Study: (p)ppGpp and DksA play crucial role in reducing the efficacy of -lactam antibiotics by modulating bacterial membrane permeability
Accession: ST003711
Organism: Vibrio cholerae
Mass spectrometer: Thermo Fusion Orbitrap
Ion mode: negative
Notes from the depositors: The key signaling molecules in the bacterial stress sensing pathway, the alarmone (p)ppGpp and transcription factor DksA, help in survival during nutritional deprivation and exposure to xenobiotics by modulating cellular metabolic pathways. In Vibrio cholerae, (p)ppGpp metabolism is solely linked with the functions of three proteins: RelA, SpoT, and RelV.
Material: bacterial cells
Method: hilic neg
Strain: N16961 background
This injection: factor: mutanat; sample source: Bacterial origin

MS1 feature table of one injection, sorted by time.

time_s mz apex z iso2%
188 509.578 1.0e4 - -
188 212.075 1.0e4 - -
188 433.649 9.7e3 - -
188 618.445 9.6e3 - -
188 412.622 9.2e3 - -
188 158.912 8.9e3 - -
188 343.742 8.9e3 - -
188 300.749 8.8e3 - -
188 240.798 8.5e3 - -
188 470.580 8.3e3 - -
188 583.511 8.2e3 - -
188 552.498 7.5e3 - -
188 173.004 7.4e3 - -
188 224.166 7.3e3 - -
188 227.033 7.2e3 - -
188 302.746 7.2e3 - -
188 435.646 7.1e3 - -
188 694.375 7.0e3 - -
188 450.611 6.6e3 - -
188 169.877 6.2e3 - -
188 211.851 6.2e3 - -
188 462.591 6.2e3 - -
188 493.605 6.0e3 - -
188 390.295 6.0e3 - -
188 419.672 5.0e3 - -
189 132.946 5.3e4 - -
189 157.123 5.3e4 - -
189 482.559 3.9e4 - -
189 146.966 3.6e4 - -
189 205.160 3.0e4 1 -
189 242.790 2.7e4 - -
189 558.489 2.0e4 - -
189 359.716 2.0e4 - -
189 464.588 1.9e4 - -
189 121.944 1.9e4 - -
189 540.518 1.8e4 - -
189 614.451 1.7e4 - -
189 706.355 1.6e4 - -
189 690.381 1.5e4 - -
189 616.448 1.5e4 - -
189 314.731 1.2e4 - -
189 99.926 1.2e4 - -
189 177.092 1.2e4 - -
189 283.786 1.2e4 - -
189 361.713 1.2e4 - -
189 628.428 1.0e4 - -
189 362.933 9.9e3 - -
189 764.313 8.9e3 - -
189 702.360 8.7e3 - -
189 312.734 8.3e3 - -
189 346.928 8.3e3 - -
189 674.407 8.0e3 - -
189 338.689 7.6e3 - -
189 298.757 7.6e3 - -
189 544.513 7.3e3 - -
189 672.410 7.3e3 - -
189 238.801 7.0e3 - -
189 202.960 5.8e3 - -
189 491.607 5.8e3 - -
189 562.484 5.7e3 - -
189 431.652 5.1e3 - -
189 287.781 5.0e3 - -
191 688.384 1.5e4 - -
191 692.378 1.3e4 - -
191 320.717 1.3e4 - -
191 990.106 9.9e3 - -
191 524.544 7.7e3 - -
191 254.968 7.4e3 - -
191 201.802 6.7e3 - -
191 600.474 6.5e3 - -
191 598.477 6.0e3 - -
191 641.470 6.0e3 - -
191 222.052 5.7e3 - -
191 153.067 5.1e3 - -
191 226.816 4.8e3 - -
193 289.000 1.7e4 - -
193 269.249 1.7e4 - -
193 392.653 1.6e4 - -
193 164.839 1.1e4 - -
193 273.026 7.6e3 - -
193 139.975 7.4e3 - -
193 364.930 6.9e3 - -
193 984.114 6.0e3 - -
193 416.848 6.0e3 - -
193 676.404 5.8e3 - -
193 710.349 5.7e3 - -
193 93.009 5.2e3 - -
195 450.916 1.0e4 - -
195 290.997 8.4e3 - -
195 257.240 8.0e3 - -
195 766.311 7.5e3 - -
195 762.317 7.2e3 - -
195 171.077 6.6e3 - -
195 124.001 6.3e3 - -
195 85.004 6.1e3 - -
195 341.745 5.3e3 - -
196 988.109 1.0e4 - -
196 986.112 9.9e3 - -
196 972.135 7.8e3 - -
196 300.182 7.4e3 - -
